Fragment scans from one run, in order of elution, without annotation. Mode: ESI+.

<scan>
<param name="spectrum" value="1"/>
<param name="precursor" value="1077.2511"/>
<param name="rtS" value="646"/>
<masses>81.032 117.091 203.124 429.288 563.373 680.464 737.505 738.506 911.616 1048.198 1052.714 1053.200 1053.707 1073.017 1073.251 1073.763 1074.254 1074.768 1075.254 1075.316 1075.725 1077.248</masses>
<heights>26 36 30 34 32 23 33 37 24 31 50 35 27 23 48 132 72 127 59 41 565 999</heights>
</scan>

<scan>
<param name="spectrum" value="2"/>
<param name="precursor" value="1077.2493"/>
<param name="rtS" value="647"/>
<masses>87.045 417.239 563.372 679.466 737.498 795.523 853.582 1027.717 1046.704 1047.721 1053.205 1072.788 1073.244 1073.752 1074.262 1074.776 1075.048 1075.173 1075.261 1075.615 1075.727 1077.248</masses>
<heights>15 16 18 23 16 15 17 19 15 15 27 15 31 105 162 102 16 18 91 27 422 999</heights>
</scan>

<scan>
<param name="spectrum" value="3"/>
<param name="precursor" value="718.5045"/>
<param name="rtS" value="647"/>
<masses>81.032 87.043 99.078 117.093 157.122 175.134 244.166 247.830 325.218 337.103 380.249 389.251 438.283 438.788 447.293 467.306 525.348 621.421 679.452 715.483 715.817 716.146</masses>
<heights>635 599 373 626 367 456 313 650 253 265 304 316 459 331 265 364 435 310 373 391 999 710</heights>
</scan>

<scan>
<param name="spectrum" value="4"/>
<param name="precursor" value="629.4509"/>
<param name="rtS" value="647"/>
<masses>109.102 147.114 180.114 214.146 222.971 226.946 233.077 243.735 301.062 308.292 319.314 321.324 322.331 337.100 544.979 559.506 624.131 625.903 626.411 626.601 627.523 629.442</masses>
<heights>97 100 109 94 137 115 606 112 147 421 215 987 128 103 125 103 119 222 297 262 193 999</heights>
</scan>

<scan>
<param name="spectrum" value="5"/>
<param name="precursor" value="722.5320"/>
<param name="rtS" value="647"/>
<masses>87.044 99.078 101.095 117.092 157.122 186.126 273.188 305.869 389.248 409.265 409.767 438.288 447.292 467.299 496.329 505.328 525.357 554.376 563.366 621.415 679.461 685.433</masses>
<heights>441 382 347 999 361 532 455 722 385 424 462 581 483 401 554 621 387 363 373 382 814 380</heights>
</scan>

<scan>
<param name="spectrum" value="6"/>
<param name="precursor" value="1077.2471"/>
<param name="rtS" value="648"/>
<masses>115.076 186.119 331.227 679.458 737.537 738.499 795.547 796.536 853.551 911.640 913.642 969.682 1027.693 1028.715 1048.240 1073.237 1073.742 1074.263 1074.777 1075.268 1075.725 1077.248</masses>
<heights>16 14 14 18 18 18 17 14 16 16 16 34 23 15 19 66 72 143 110 120 302 999</heights>
</scan>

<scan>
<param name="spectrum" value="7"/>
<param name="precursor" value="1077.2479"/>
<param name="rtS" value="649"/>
<masses>87.046 117.091 331.208 389.252 447.289 563.377 679.448 680.457 737.496 795.535 911.606 969.668 1028.702 1073.237 1073.754 1074.057 1074.272 1074.767 1075.278 1075.639 1075.725 1077.251</masses>
<heights>13 16 16 17 18 22 14 16 18 21 18 16 16 34 83 15 111 94 85 19 217 999</heights>
</scan>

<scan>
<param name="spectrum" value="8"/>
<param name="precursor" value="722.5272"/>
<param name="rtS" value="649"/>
<masses>87.043 99.081 117.091 244.165 305.870 306.207 331.209 389.254 409.266 409.768 438.289 447.293 467.310 467.808 505.330 525.361 525.853 554.373 563.376 621.421 679.465 685.430</masses>
<heights>542 752 899 442 510 415 417 685 692 454 550 789 843 519 743 689 466 533 722 999 831 559</heights>
</scan>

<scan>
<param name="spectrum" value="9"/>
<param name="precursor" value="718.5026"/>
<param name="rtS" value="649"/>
<masses>99.080 101.096 117.091 175.133 186.121 197.116 233.174 247.833 273.184 305.873 351.224 380.245 389.250 409.266 438.289 447.291 467.307 496.335 505.331 563.374 621.419 679.455</masses>
<heights>380 433 999 426 579 436 637 826 464 418 375 507 433 920 652 647 579 586 441 482 668 729</heights>
</scan>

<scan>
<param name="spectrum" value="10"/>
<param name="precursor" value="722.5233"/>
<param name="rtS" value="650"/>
<masses>87.043 99.080 186.125 233.175 247.832 267.176 273.184 305.873 313.198 389.250 438.288 438.789 447.287 467.309 467.815 496.332 496.832 505.334 525.353 563.380 621.416 679.457</masses>
<heights>437 779 502 638 506 678 519 548 405 690 638 470 678 887 592 479 451 600 542 598 915 999</heights>
</scan>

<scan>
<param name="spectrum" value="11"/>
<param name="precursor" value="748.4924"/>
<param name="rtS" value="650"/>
<masses>87.044 108.086 291.228 351.213 676.583 677.590 679.475 724.797 725.497 725.827 726.166 726.497 726.828 727.157 744.498 744.569 744.835 745.166 745.517 745.625 745.857 748.500</masses>
<heights>71 86 71 65 270 185 69 86 501 999 755 270 104 154 197 68 321 142 214 74 76 108</heights>
</scan>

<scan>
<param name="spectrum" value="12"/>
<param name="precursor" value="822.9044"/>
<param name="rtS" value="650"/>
<masses>117.092 175.128 325.220 438.286 496.337 554.372 563.378 615.577 725.492 802.882 803.558 803.888 819.552 819.647 819.903 820.234 820.573 820.912 821.044 821.196 821.252 822.901</masses>
<heights>52 50 61 50 65 50 65 92 91 109 68 50 65 50 52 194 229 340 114 56 201 999</heights>
</scan>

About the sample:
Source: Homo sapiens
MS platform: maXis
Run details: material: feces
Study: Danone fermentation study
